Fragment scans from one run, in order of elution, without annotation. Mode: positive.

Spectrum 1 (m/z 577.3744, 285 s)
strong (>30%): 577.375
medium (5-30%): 165.095 191.015 267.179 533.997 574.898 575.379
weak (<5%): 87.081 103.076 147.057 303.211 433.263 481.294 498.317

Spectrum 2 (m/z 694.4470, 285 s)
strong (>30%): 694.444
medium (5-30%): 89.060 203.162 249.168 258.160 308.911 331.193 538.908 577.876 604.951 621.413 687.622 691.520 692.466

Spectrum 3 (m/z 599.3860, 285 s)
strong (>30%): 599.384
medium (5-30%): 103.080 116.113 149.088 168.063 268.869 329.207 341.301 416.824 433.363 440.289 573.827 596.391 596.592

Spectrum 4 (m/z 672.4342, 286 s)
strong (>30%): 672.440
medium (5-30%): 89.060 145.117 179.095 195.126 203.164 266.180 337.168 342.932 481.188 600.990 656.371 669.969
weak (<5%): 177.112

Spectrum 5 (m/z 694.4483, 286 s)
strong (>30%): 694.449
medium (5-30%): 89.059 117.058 145.122 243.222 246.857 271.697 345.229 443.104 623.417 661.484 676.493 691.969 692.472

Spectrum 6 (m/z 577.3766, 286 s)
strong (>30%): 89.059 152.979 155.177 172.109 205.142 263.231 306.806 345.229 367.264 393.912 486.192 519.257 551.148 574.378

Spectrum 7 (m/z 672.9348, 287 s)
strong (>30%): 672.933
medium (5-30%): 83.087 87.081 89.060 129.040 134.089 256.843 355.186 435.296 454.308 513.721 590.219 669.923 669.975

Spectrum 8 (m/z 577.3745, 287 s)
strong (>30%): 577.372
medium (5-30%): 101.098 143.107 157.094 171.117 176.098 255.022 296.186 345.253 353.980 385.095 416.199 445.383 574.381

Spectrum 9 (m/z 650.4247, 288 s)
strong (>30%): 650.419
medium (5-30%): 103.075 159.137 201.132 203.167 341.254 515.109 529.277 556.991 569.344 580.891 581.066
weak (<5%): 131.105 164.108

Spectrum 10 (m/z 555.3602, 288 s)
strong (>30%): 555.358
medium (5-30%): 152.109 174.987 216.919 235.138 250.190 251.177 290.141 357.268 386.813 389.937 421.052 475.249 545.500

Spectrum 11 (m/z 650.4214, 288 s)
strong (>30%): 650.423
medium (5-30%): 89.059 147.102 156.097 164.112 203.165 246.170 250.136 318.216 333.193 572.893 589.150 637.616 647.436

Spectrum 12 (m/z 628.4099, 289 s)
strong (>30%): 628.411
medium (5-30%): 103.074 117.088 133.085 173.152 257.134 334.240 550.318 567.273 571.125 578.696 586.184 626.426 626.709

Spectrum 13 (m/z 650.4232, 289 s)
strong (>30%): 650.421
medium (5-30%): 219.122 244.120 301.144 337.229 403.289 601.133 608.687 613.499 640.601 643.380 647.412 647.936 648.407

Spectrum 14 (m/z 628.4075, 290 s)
strong (>30%): 628.405
medium (5-30%): 89.063 115.077 133.083 157.102 248.089 275.122 317.944 327.949 330.247 395.274 509.337 555.123 567.239

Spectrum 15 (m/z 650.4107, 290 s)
strong (>30%): 650.416
medium (5-30%): 82.943 158.090 213.753 266.172 303.185 318.218 327.047 346.237 400.061 448.322 517.152 532.262 646.892

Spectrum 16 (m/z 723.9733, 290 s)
strong (>30%): 723.973
medium (5-30%): 101.058 145.122 325.206 355.184 406.876 423.283 425.232 452.760 527.201 623.338 646.372 679.821 687.127

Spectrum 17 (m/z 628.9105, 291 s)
strong (>30%): 191.117 626.314 628.907
medium (5-30%): 132.980 159.139 201.121 205.145 208.123 291.213 299.141 318.879 321.229 338.216 489.356

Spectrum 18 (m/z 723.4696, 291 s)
strong (>30%): 723.472
medium (5-30%): 133.088 155.075 189.151 358.770 443.299 466.199 535.201 617.722 622.055 640.975 643.055 719.508 720.987

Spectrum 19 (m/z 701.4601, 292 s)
strong (>30%): 701.456
medium (5-30%): 203.156 284.188 370.186 376.103 427.186 496.318 551.183 583.100 599.276 644.006 658.300 669.030 675.937

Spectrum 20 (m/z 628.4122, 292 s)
strong (>30%): 628.407
medium (5-30%): 177.014 178.124 195.069 225.102 262.820 281.176 287.170 296.226 299.141 370.946 391.296 607.052 625.045

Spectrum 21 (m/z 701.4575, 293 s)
strong (>30%): 644.012 701.456
medium (5-30%): 87.043 89.062 101.098 117.094 147.102 183.102 191.132 289.236 405.265 559.335 591.402 698.952

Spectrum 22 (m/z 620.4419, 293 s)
strong (>30%): 455.991 540.004 558.010 620.443
medium (5-30%): 269.938 289.940 331.952 333.946 351.961 393.966 413.976 415.974 476.000 477.991

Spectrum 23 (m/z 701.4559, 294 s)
strong (>30%): 701.458
medium (5-30%): 145.122 159.134 237.156 246.952 259.173 298.932 462.276 560.961 632.122 644.012 656.248 698.953 699.472

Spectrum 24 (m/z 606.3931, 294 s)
strong (>30%): 606.393
medium (5-30%): 128.955 131.069 228.088 295.169 297.074 353.282 360.201 390.827 435.281 538.134 569.092 603.288 604.259

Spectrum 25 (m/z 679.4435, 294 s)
strong (>30%): 679.437
medium (5-30%): 87.086 101.062 143.103 218.178 244.167 298.866 354.270 356.833 650.425 676.441 676.981 677.442 677.906

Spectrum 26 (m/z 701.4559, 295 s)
strong (>30%): 701.458
medium (5-30%): 101.095 159.137 161.115 216.925 324.217 458.280 462.870 593.294 644.012 660.075 691.485 699.448 699.483

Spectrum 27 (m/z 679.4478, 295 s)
strong (>30%): 679.442
medium (5-30%): 89.059 133.090 178.116 191.124 231.113 316.161 353.293 368.771 375.762 519.203 676.419 676.954 677.464

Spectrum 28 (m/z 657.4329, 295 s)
strong (>30%): 657.428
medium (5-30%): 115.109 160.145 175.036 191.131 197.846 202.118 237.071 361.214 563.108 578.864 655.299 655.448 655.865

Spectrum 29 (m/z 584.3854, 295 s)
strong (>30%): 584.378
medium (5-30%): 117.089 147.109 253.082 276.245 297.129 299.138 303.106 511.299 535.154 537.087 549.327 582.616 582.697

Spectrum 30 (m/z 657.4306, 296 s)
strong (>30%): 657.430
medium (5-30%): 147.109 161.118 168.123 217.175 231.197 245.224 264.967 302.020 430.163 508.249 552.670 628.906 655.754

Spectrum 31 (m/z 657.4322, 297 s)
strong (>30%): 657.428
medium (5-30%): 135.995 159.141 193.127 258.121 325.720 422.184 553.929 611.403 622.135 623.059 636.419 654.947 655.458

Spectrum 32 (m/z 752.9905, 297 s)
strong (>30%): 528.238 752.985
medium (5-30%): 205.141 247.151 267.182 294.867 309.226 415.276 470.264 533.945 590.468 695.046 711.310 728.227

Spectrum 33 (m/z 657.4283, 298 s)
strong (>30%): 657.431
medium (5-30%): 87.045 109.099 152.116 205.149 226.940 316.897 343.220 446.833 537.365 579.362 601.710 640.298 655.406

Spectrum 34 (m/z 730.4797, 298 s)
strong (>30%): 730.483
medium (5-30%): 159.137 205.037 206.016 311.194 345.009 381.105 420.870 425.227 435.255 463.241 614.812 666.490 728.011

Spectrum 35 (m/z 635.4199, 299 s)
strong (>30%): 635.416
medium (5-30%): 87.080 89.064 100.074 202.912 223.147 244.169 344.866 526.896 573.342 631.418 632.010 633.404 633.485

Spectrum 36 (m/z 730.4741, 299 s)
strong (>30%): 730.481
medium (5-30%): 107.971 159.137 189.144 237.162 245.153 383.233 399.250 405.272 612.078 614.375 663.463 687.923 721.966

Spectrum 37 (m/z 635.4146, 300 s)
strong (>30%): 635.413
medium (5-30%): 107.966 117.090 143.086 144.081 161.121 200.140 375.252 406.292 443.348 448.236 483.318 632.938 633.446

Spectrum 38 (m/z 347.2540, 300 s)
strong (>30%): 347.255
medium (5-30%): 80.945 90.948 111.920 123.117 132.950 214.266 229.107 238.301 251.047 257.075 271.838 298.784 302.027

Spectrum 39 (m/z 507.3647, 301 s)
strong (>30%): 505.354 507.365
medium (5-30%): 127.112 177.108 181.155 209.116 319.065 337.243 339.256 345.255 377.314 391.209 457.361 487.336

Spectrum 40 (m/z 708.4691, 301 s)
strong (>30%): 708.465
medium (5-30%): 101.062 128.953 147.096 215.126 322.878 416.696 424.229 568.937 585.353 626.246 653.296 678.412 706.479

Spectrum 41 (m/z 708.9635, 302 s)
strong (>30%): 708.970
medium (5-30%): 101.059 147.093 179.097 203.164 211.092 422.316 425.291 447.341 533.784 649.103 651.085 675.407 706.434

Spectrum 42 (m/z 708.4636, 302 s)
strong (>30%): 708.470
medium (5-30%): 163.097 278.890 303.162 370.034 411.245 415.083 416.838 433.266 531.363 543.366 571.143 591.279 631.449

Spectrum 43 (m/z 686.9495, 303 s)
strong (>30%): 686.954
medium (5-30%): 101.094 131.109 186.124 187.003 353.287 367.161 453.145 484.733 664.764 684.909 684.979 685.125 685.447

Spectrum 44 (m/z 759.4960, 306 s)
strong (>30%): 759.496
medium (5-30%): 89.062 177.112 182.143 255.127 264.043 273.969 274.096 445.660 472.308 509.266 702.729 723.334 742.958

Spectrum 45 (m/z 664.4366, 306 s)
strong (>30%): 664.431
medium (5-30%): 138.006 147.105 201.878 207.098 217.195 237.164 300.145 425.273 500.029 656.076 657.090 662.404 662.446

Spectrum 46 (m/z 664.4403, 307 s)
strong (>30%): 664.437
medium (5-30%): 80.949 154.004 159.138 217.115 273.191 316.969 334.255 337.232 371.251 485.108 625.945 650.369 661.451

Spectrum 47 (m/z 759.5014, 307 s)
strong (>30%): 759.497
medium (5-30%): 101.059 132.980 159.137 165.102 186.125 191.122 328.874 395.213 450.242 531.088 570.101 615.384 757.522

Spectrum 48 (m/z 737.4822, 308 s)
strong (>30%): 737.486
medium (5-30%): 101.098 179.117 191.123 203.164 247.189 261.211 333.066 367.007 454.099 455.318 574.596 608.380 735.520

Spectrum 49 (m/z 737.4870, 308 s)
strong (>30%): 735.526 737.485
medium (5-30%): 90.063 101.095 114.067 189.150 268.174 310.719 373.197 484.978 506.683 521.314 552.338 707.980

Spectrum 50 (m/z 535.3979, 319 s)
strong (>30%): 533.386 535.400
medium (5-30%): 282.275 299.304 339.250 340.248 341.256 360.336 393.365 503.411 519.399 521.422 532.350 533.334

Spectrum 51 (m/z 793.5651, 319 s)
strong (>30%): 793.566
weak (<5%): 792.057

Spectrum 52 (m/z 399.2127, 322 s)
strong (>30%): 399.213
medium (5-30%): 150.123 184.883 335.337 349.311 357.802 361.310 388.006 397.268

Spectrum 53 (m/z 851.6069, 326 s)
strong (>30%): 851.608
weak (<5%): 238.144 295.116 847.551 847.640

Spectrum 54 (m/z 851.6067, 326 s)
strong (>30%): 851.606
weak (<5%): 847.660

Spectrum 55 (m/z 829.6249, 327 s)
strong (>30%): 115.111 173.154 231.194
medium (5-30%): 101.095 116.115 117.090 175.136 232.201 250.188 347.277 349.260 825.582 829.620
weak (<5%): 645.262

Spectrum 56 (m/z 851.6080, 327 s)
strong (>30%): 851.607
weak (<5%): 847.649 848.652

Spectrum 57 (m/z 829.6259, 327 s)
strong (>30%): 115.112 117.090 173.154 231.195
medium (5-30%): 101.095 116.117 159.144 174.154 175.133 232.203 233.173 289.234 365.289 829.626

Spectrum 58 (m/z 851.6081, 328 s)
strong (>30%): 851.607
weak (<5%): 848.663 849.589

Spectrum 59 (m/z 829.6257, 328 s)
strong (>30%): 115.112 173.153
medium (5-30%): 101.096 117.091 157.126 175.133 231.197 233.173 309.238 349.287 405.319 490.477 792.391 829.619

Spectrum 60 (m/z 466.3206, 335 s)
strong (>30%): 466.320
weak (<5%): 109.067 117.093 173.157 177.161 209.194 235.955 250.212 301.692 387.373 390.974 403.355 411.812 463.357

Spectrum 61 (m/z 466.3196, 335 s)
strong (>30%): 466.318
weak (<5%): 135.111 136.072 139.092 214.149 233.153 289.216 363.322 382.001 413.354 426.231 458.966 459.706 463.342

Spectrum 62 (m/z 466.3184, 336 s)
strong (>30%): 466.319
medium (5-30%): 115.112 149.133
weak (<5%): 139.146 141.125 173.132 186.951 195.096 225.116 241.142 241.875 245.184 263.233 427.383

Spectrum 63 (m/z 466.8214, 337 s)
strong (>30%): 466.823
medium (5-30%): 117.087 195.104 239.162 288.002 291.235 301.285 362.787 409.771 451.365 464.343 464.385 465.247 465.300

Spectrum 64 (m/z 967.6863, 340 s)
strong (>30%): 967.691
weak (<5%): 115.109 157.125 265.189 283.113 313.278 361.266 439.188 465.394 495.346 502.859 544.399 549.236 588.557

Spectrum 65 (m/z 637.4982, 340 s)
strong (>30%): 637.503
medium (5-30%): 248.169 251.130 264.174 317.201 359.215 359.262 392.200 395.103 482.315 521.354 590.473 634.472 635.493

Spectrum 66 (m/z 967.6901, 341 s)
strong (>30%): 967.691
weak (<5%): 173.152 963.732 964.735

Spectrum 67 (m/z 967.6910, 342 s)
strong (>30%): 967.691
weak (<5%): 963.735

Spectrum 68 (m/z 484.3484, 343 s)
strong (>30%): 81.031 115.113 173.153 233.173
medium (5-30%): 117.091 185.125 214.157 215.121 232.198 243.173 347.280 371.244 428.265 429.287

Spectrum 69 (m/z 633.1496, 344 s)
strong (>30%): 633.150
medium (5-30%): 223.064 373.102
weak (<5%): 225.059 268.001 356.070 357.068 371.106 374.105 375.112 447.117 630.081 630.748 631.441

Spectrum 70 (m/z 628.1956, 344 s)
strong (>30%): 355.072 371.104
medium (5-30%): 167.060 223.061 225.044 281.052 297.087 331.102 341.035 356.076 357.063 372.111 429.087 445.126

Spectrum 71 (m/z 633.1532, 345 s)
strong (>30%): 633.149
medium (5-30%): 242.091 267.093 331.105 333.113 344.111 371.100 373.106 597.436 615.453 629.238 630.234 631.254 631.459

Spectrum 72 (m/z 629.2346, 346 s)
strong (>30%): 331.102 629.232
medium (5-30%): 332.107 343.103 344.101 355.073
weak (<5%): 130.060 296.151 333.216 345.110 357.064 443.250 625.461 627.215

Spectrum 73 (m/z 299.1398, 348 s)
strong (>30%): 299.140
medium (5-30%): 123.113 134.062 173.081 196.111 197.099 206.087 211.126 239.123 251.092 257.132 271.113 271.153 280.219

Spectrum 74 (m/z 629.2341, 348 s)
strong (>30%): 331.101 343.100 629.235
medium (5-30%): 205.148 299.143 332.110 344.110 371.095 627.367 627.466
weak (<5%): 80.951 284.237 292.087 626.261

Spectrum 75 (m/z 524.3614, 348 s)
strong (>30%): 524.361
medium (5-30%): 505.427
weak (<5%): 115.110 173.156 239.158 240.164 279.227 469.406 489.428 503.425 504.415 508.416 521.414 522.605

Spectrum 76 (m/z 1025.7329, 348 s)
strong (>30%): 1025.733
weak (<5%): 173.152 272.009 520.407 607.255 608.215 615.586 811.725 831.424 857.813 1021.777 1022.756 1023.711 1023.799

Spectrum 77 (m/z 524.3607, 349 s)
strong (>30%): 524.361
weak (<5%): 115.111 173.153 214.157 233.173 243.177 290.245 469.400 488.423 489.420 503.417 505.418 506.423 522.602

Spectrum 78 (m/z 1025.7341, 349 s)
strong (>30%): 1025.734
weak (<5%): 174.155 607.251 837.839 1021.796 1022.828 1023.715

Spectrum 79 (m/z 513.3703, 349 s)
strong (>30%): 81.031 115.112 173.153
medium (5-30%): 117.090 159.140 174.161 177.086 185.133 214.159 231.194 369.261 371.246 429.291 445.311

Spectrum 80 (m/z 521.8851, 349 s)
strong (>30%): 115.112 173.152 214.158 231.198 239.163 503.411 505.432 519.403
medium (5-30%): 205.192 221.113 341.251 375.287 489.424 519.328

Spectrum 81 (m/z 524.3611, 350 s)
strong (>30%): 524.361
weak (<5%): 115.112 173.155 185.134 214.154 243.178 489.420 505.426 522.598

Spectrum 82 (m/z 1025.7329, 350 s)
strong (>30%): 1025.734
weak (<5%): 175.132 1021.788 1023.721

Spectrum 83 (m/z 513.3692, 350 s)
strong (>30%): 81.031 115.112 173.153
medium (5-30%): 117.089 135.101 214.155 215.163 231.197 233.172 243.175 256.256 289.232 370.275 487.321

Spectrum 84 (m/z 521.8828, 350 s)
strong (>30%): 81.031 115.116 173.156 185.135 207.176 239.174 304.234 371.239 469.392 485.401 503.415 505.434 519.309 519.400

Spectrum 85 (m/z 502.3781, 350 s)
strong (>30%): 115.111 117.091 175.132
medium (5-30%): 101.096 115.075 173.151 215.176 233.176 235.099 417.424 443.351 445.400 463.408 481.426

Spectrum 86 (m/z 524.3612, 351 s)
strong (>30%): 524.360
weak (<5%): 81.030 115.112 173.152 185.134 214.156 503.413 522.602

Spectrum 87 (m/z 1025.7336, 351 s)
strong (>30%): 1025.733
weak (<5%): 1021.786 1023.720

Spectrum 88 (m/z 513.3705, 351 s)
strong (>30%): 81.030 115.111 173.154
medium (5-30%): 117.090 174.155 185.136 214.154 231.198 233.175 283.261 289.235 369.250 429.282 487.330

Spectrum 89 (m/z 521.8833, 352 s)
strong (>30%): 81.031 115.114 117.090 173.157 231.193 519.273 519.400
medium (5-30%): 99.079 185.130 186.126 190.903 208.192 504.436 519.367

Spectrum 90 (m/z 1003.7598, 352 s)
strong (>30%): 173.154 231.198
medium (5-30%): 115.112 173.111 289.234 290.246 291.202 419.271 444.330 484.302 487.228 488.308 661.464 663.372

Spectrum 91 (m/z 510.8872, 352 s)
strong (>30%): 81.032 115.112 173.154
medium (5-30%): 101.097 117.094 174.156 214.156 229.077 245.223 311.206 313.101 428.319 445.304 489.811

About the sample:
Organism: Homo sapiens
MS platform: maXis
Study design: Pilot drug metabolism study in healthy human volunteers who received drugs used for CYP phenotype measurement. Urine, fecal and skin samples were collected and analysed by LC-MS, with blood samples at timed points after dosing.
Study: DrugMetabolism
Keywords: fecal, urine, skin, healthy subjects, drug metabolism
